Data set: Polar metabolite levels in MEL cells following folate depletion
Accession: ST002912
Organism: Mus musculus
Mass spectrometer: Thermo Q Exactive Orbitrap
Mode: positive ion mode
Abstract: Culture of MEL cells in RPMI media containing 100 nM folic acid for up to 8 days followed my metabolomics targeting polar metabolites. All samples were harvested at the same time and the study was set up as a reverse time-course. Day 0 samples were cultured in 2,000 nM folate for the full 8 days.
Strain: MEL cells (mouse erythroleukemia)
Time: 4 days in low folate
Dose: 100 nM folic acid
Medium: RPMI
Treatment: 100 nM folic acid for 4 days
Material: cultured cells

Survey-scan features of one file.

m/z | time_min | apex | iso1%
116.029 | 7.49 | 4.8e5 | -
121.087 | 7.49 | 4.4e5 | -
343.259 | 7.49 | 3.2e5 | 26
237.148 | 7.49 | 2.7e5 | -
378.132 | 7.49 | 2.4e5 | 5
457.111 | 7.49 | 1.8e5 | 5
185.092 | 7.49 | 1.7e5 | -
174.998 | 7.49 | 1.7e5 | -
232.137 | 7.49 | 1.6e5 | -
758.567 | 7.49 | 1.5e5 | -
259.238 | 7.49 | 1.4e5 | -
359.253 | 7.49 | 1.3e5 | -
506.348 | 7.49 | 1.2e5 | 14
448.363 | 7.49 | 1.2e5 | -
394.352 | 7.49 | 1.2e5 | -
455.170 | 7.49 | 1.1e5 | -
442.099 | 7.49 | 1.1e5 | -
269.211 | 7.49 | 1.0e5 | -
314.034 | 7.49 | 9.8e4 | -
344.316 | 7.49 | 9.6e4 | -
300.169 | 7.49 | 8.3e4 | -
290.123 | 7.49 | 8.0e4 | -
411.046 | 7.49 | 7.8e4 | -
160.181 | 7.49 | 7.3e4 | -
367.053 | 7.49 | 6.9e4 | -
116.077 | 7.52 | 7.4e5 | -
130.159 | 7.52 | 7.4e5 | -
154.044 | 7.52 | 4.7e5 | -
307.113 | 7.52 | 3.8e5 | 14
786.599 | 7.52 | 2.9e5 | -
338.163 | 7.52 | 2.7e5 | -
97.991 | 7.52 | 2.6e5 | -
453.405 | 7.52 | 2.4e5 | 37
746.604 | 7.52 | 2.0e5 | -
415.042 | 7.52 | 2.0e5 | -
348.070 | 7.52 | 1.0e5 | -
415.211 | 7.52 | 9.9e4 | -
304.299 | 7.52 | 8.4e4 | -
364.342 | 7.52 | 8.4e4 | -
439.101 | 7.52 | 7.6e4 | 16
